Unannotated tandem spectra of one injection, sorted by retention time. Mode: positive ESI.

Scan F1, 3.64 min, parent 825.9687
245.874   12
254.928   6
264.887   6
266.946   7
337.900   10
357.908   8
431.936   6
433.954   6
559.935   8
581.929   9
583.961   6
654.351   6
760.625   7
825.963   100

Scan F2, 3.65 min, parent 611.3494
169.135   11
187.082   7
195.126   6
197.126   19
229.155   8
245.114   100
246.118   13
296.193   7
343.180   7
427.278   8
455.259   9
457.254   7
560.299   7
583.341   11

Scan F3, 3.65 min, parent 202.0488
131.980   11
180.002   12
183.028   8
202.050   100

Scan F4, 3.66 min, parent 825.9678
190.079   6
229.140   6
245.869   6
245.897   5
316.036   5
469.939   7
470.902   6
474.850   6
579.948   6
581.951   12
693.940   17
694.894   6
695.963   5
825.974   100

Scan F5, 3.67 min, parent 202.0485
159.949   10
168.106   2
202.050   100

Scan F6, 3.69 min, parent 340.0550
86.100   100
96.071   59
192.104   72
229.099   75
261.164   53
323.211   65
326.143   62
338.051   60

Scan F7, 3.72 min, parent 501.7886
136.075   24
185.163   58
213.159   76
217.135   25
229.152   100
230.146   16
245.124   40
286.144   13
286.174   26
337.218   13
376.225   24
383.230   68
384.235   33
474.270   13

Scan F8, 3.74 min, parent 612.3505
171.149   21
172.162   17
199.147   26
200.147   14
201.112   23
227.107   18
230.123   22
233.164   22
245.111   38
294.196   17
298.214   100
344.183   67
345.182   56
583.279   16

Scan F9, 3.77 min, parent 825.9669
227.104   26
229.116   34
245.896   44
313.150   16
331.157   27
342.182   24
344.181   83
397.251   16
627.348   18
708.422   21
725.416   100
726.423   66
727.435   18
825.964   100

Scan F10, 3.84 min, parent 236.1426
220.144   15
236.145   100

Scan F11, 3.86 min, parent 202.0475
168.035   9
175.145   7
177.976   11
179.976   6
202.048   100

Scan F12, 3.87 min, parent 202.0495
178.968   4
202.049   100

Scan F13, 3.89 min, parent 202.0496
116.968   16
166.925   11
174.055   11
174.184   14
202.048   100

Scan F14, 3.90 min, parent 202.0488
183.021   15
186.077   11
202.049   100

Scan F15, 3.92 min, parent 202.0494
163.199   5
175.036   19
176.969   8
177.983   13
182.937   17
202.049   100

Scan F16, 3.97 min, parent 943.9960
185.161   8
199.108   9
205.112   7
230.995   7
245.106   8
345.165   9
360.193   7
427.148   8
435.196   9
579.171   6
675.351   7
729.013   12
789.877   8
943.993   100

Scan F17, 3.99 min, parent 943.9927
202.097   7
217.125   7
284.149   7
336.140   11
337.225   7
345.189   13
358.207   8
391.209   7
498.984   10
607.823   8
623.755   7
826.052   7
901.997   8
944.000   100

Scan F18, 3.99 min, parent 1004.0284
226.110   13
323.136   24
337.231   15
388.184   17
390.247   13
435.227   15
513.125   16
541.282   15
594.896   15
606.677   14
827.816   24
854.510   17
943.995   100
944.977   16

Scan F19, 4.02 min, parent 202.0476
199.807   4
202.049   100

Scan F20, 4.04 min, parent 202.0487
87.033   11
91.055   7
95.086   9
143.048   10
159.973   9
160.078   11
162.008   10
185.116   12
202.048   100

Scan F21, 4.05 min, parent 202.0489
87.032   16
196.991   19
202.049   100

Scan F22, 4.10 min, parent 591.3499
105.071   13
191.092   14
205.108   8
219.115   10
228.138   12
231.099   9
234.143   10
265.112   7
278.189   100
279.191   10
353.235   9
364.896   9
392.199   11
589.092   9

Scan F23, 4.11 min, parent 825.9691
171.072   9
227.100   8
245.939   15
281.911   8
337.898   12
430.069   14
447.910   11
449.924   12
469.928   11
522.881   9
551.267   12
581.936   20
693.933   13
825.965   100

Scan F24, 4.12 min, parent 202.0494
84.409   4
166.596   6
202.050   100

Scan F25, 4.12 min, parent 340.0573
161.022   80
197.044   80
251.900   100
270.161   70
281.103   95

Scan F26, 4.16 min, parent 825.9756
169.139   69
230.145   49
239.181   52
272.924   53
284.897   49
294.915   49
337.913   68
358.899   54
373.882   48
392.245   55
546.999   49
581.938   100
695.938   69
786.387   51

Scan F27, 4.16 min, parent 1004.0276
83.018   19
296.199   18
344.179   15
429.139   13
491.233   19
611.259   13
611.874   11
622.033   20
727.006   11
727.343   17
922.059   15
943.685   12
943.993   100
944.987   38

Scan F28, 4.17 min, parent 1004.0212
191.087   13
224.096   16
263.155   13
267.093   13
364.958   14
524.177   12
683.269   21
748.409   14
851.391   14
897.504   11
943.992   100
944.067   16
944.986   30
945.976   11

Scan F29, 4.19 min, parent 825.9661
141.052   9
244.131   9
253.903   8
359.895   7
414.282   7
433.950   8
466.764   7
466.915   9
469.938   8
581.925   9
583.927   9
618.137   7
759.973   7
825.967   100

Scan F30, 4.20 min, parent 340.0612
236.067   26
244.058   16
321.066   18
335.358   15
338.139   26
340.057   100

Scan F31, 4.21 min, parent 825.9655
206.113   6
243.890   10
245.897   11
251.018   6
266.883   6
337.903   7
339.890   6
350.166   5
387.795   6
469.924   6
581.924   6
693.968   15
696.949   8
825.968   100

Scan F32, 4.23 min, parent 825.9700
173.083   10
230.110   9
245.890   11
254.924   8
261.907   12
263.903   13
301.156   7
318.164   9
355.927   8
378.936   7
449.909   11
553.906   9
693.959   8
825.969   100

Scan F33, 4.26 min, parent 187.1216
101.937   11
111.038   7
128.958   13
145.106   9
163.047   13
181.946   10
187.123   100

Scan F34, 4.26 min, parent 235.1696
210.972   100
217.098   76

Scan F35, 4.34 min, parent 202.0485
83.012   16
167.106   10
177.983   10
202.051   100

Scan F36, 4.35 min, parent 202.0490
89.963   20
102.052   11
143.997   15
149.018   8
149.054   12
202.048   100

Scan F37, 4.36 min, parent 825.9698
175.968   8
185.044   9
245.893   18
247.890   9
270.796   11
299.848   7
333.913   9
337.901   10
358.893   8
395.136   8
427.912   11
469.938   8
693.956   11
825.970   100

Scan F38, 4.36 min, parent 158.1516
157.105   15
158.155   100

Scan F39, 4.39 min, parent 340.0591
189.165   12
281.140   11
316.169   11
340.055   100

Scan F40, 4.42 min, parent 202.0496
106.018   8
179.109   8
183.098   11
202.050   100

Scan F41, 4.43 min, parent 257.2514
98.095   23
127.963   19
172.118   16
214.980   18
220.231   14
229.174   9
240.267   15
257.248   100

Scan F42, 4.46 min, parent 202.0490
164.929   15
196.997   8
202.046   100

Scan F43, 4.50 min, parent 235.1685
137.059   12
159.044   28
170.931   12
179.108   23
182.112   5
235.166   100

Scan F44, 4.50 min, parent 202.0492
103.089   2
106.047   7
178.968   9
202.049   100

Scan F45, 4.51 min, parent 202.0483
137.064   20
202.045   100

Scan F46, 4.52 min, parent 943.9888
100.042   4
231.119   4
264.989   3
338.229   8
403.208   4
417.161   4
427.971   4
543.057   6
728.848   5
738.393   3
857.550   4
917.439   3
926.749   4
943.989   100

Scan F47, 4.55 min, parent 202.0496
183.138   16
202.051   100

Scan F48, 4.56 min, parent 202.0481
118.936   10
156.111   16
159.969   8
178.976   15
202.047   100

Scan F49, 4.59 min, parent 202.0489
155.109   7
202.048   100

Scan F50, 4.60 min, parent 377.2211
201.132   8
331.118   5
355.189   12
377.220   100

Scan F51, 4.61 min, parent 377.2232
100.115   4
176.106   11
233.058   6
235.131   5
237.111   5
310.947   8
331.126   8
336.071   10
337.170   12
344.164   12
363.375   5
377.222   100

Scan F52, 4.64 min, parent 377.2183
215.902   13
260.830   4
315.945   7
316.982   12
340.240   8
355.202   7
375.317   11
377.221   100

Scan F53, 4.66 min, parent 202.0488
200.938   9
202.049   100

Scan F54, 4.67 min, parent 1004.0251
219.087   6
274.112   6
363.175   12
398.215   7
651.049   9
785.126   9
899.591   6
943.735   7
943.993   100
944.912   8
945.005   12
945.059   5
952.841   6
965.944   6

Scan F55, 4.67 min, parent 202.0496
87.032   12
157.179   9
178.980   16
202.046   100

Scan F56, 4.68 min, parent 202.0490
183.064   6
202.048   100

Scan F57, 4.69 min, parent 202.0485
106.051   7
155.073   12
185.083   11
202.050   100

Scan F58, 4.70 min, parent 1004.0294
129.051   12
307.187   10
431.197   11
455.343   9
491.700   8
498.071   9
504.859   9
600.611   9
749.666   13
803.616   9
943.985   100
944.730   18
944.999   20
946.011   16

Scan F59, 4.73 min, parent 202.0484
156.979   11
180.031   10
202.048   100

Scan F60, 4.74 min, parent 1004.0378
113.985   5
134.930   7
269.178   7
369.987   8
372.153   11
470.786   7
854.207   13
943.674   10
943.787   7
943.871   10
943.987   100
944.915   8
944.989   22
946.013   21

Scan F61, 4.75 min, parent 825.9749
162.074   7
165.053   8
244.966   9
245.857   7
266.883   7
272.950   8
327.205   11
365.897   7
469.925   9
517.881   7
563.918   9
709.125   7
764.986   8
825.963   100

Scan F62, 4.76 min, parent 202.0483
100.034   12
202.049   100

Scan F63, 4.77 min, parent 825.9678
101.027   7
223.990   8
237.940   7
337.909   9
357.910   8
371.184   9
411.950   7
432.965   9
472.899   10
488.897   10
604.822   11
693.947   17
702.842   21
825.965   100

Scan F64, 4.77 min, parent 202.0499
87.031   9
161.083   3
183.027   14
202.048   100

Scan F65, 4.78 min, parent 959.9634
197.076   11
199.101   14
234.993   7
403.193   13
407.253   9
546.981   11
579.224   14
673.295   9
713.971   12
762.986   8
931.449   9
936.950   10
957.984   43
959.965   100

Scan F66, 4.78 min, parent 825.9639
173.089   12
245.892   23
248.894   9
259.948   10
282.979   10
335.910   10
349.270   11
367.018   9
427.935   10
449.943   14
561.926   10
579.937   10
694.940   10
825.968   100

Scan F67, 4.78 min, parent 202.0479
83.953   20
147.971   12
161.093   35
202.051   100

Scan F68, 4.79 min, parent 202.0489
106.050   100
160.999   45
167.140   35

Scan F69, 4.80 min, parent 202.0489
143.104   4
159.968   17
197.011   12
202.048   100

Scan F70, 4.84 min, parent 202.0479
128.953   11
172.096   17
172.940   4
197.001   12
202.046   100

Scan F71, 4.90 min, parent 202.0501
87.033   7
202.048   100

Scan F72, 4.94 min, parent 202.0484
83.023   9
149.041   10
161.972   6
177.948   10
182.958   7
183.183   9
202.049   100

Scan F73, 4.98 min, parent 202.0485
91.835   4
162.040   8
202.050   100

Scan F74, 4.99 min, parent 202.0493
117.063   15
126.050   10
171.969   16
182.033   9
202.047   100

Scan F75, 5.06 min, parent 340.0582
211.025   11
225.267   9
299.278   33
340.061   100

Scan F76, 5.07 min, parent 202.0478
145.942   4
177.980   23
179.986   7
202.049   100

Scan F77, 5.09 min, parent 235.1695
135.016   22
235.167   100

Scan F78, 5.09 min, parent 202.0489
119.905   3
150.963   8
160.058   11
202.049   100

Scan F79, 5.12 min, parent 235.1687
234.127   12
235.024   29
235.135   21
235.170   100

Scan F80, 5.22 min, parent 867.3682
377.756   3
393.188   2
398.239   4
437.200   3
438.174   1
439.197   2
447.165   2
453.166   100
454.108   1
454.174   29
454.412   2
455.165   15
456.181   2
851.109   2

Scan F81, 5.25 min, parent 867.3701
308.918   3
380.075   2
433.811   2
437.189   11
450.205   2
452.225   2
453.168   100
454.169   30
455.165   12
456.184   3
702.095   3
823.428   2
824.812   2
864.943   2

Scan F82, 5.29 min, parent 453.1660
211.092   11
297.120   8
341.231   13
373.130   10
391.415   6
450.942   6
453.167   100

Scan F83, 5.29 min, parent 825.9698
201.923   10
227.929   12
319.935   26
337.902   16
377.902   11
437.194   17
451.910   10
453.968   12
545.948   12
565.961   11
582.922   16
693.943   13
822.018   14
825.971   100

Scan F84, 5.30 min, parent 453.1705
195.092   19
261.812   16
331.188   18
336.185   8
392.007   8
453.168   100

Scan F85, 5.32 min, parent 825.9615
229.913   8
235.972   8
252.945   8
266.881   8
337.905   17
415.216   7
451.897   7
559.910   8
562.960   7
581.920   7
673.883   6
693.944   17
694.999   6
825.972   100

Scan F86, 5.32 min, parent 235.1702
157.023   46
179.114   100
213.882   26
217.112   33
225.008   15

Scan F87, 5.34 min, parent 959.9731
166.083   14
263.098   22
321.928   27
325.231   17
435.100   17
477.037   18
536.129   17
642.887   19
649.113   14
819.086   15
957.732   20
957.966   34
958.057   15
959.961   100

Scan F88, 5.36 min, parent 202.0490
87.031   6
178.973   10
183.100   11
191.021   10
202.051   100

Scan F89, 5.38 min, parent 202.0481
87.029   14
202.050   100

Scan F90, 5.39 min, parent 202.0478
77.750   6
177.955   11
202.050   100

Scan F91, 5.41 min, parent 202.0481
87.034   11
174.091   15
202.050   100

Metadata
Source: Staphylococcus aureus
Instrument: maXis
Extract: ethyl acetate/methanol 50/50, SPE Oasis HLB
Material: bacterial isolate extract
Clinical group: atopic dermatitis
Dataset: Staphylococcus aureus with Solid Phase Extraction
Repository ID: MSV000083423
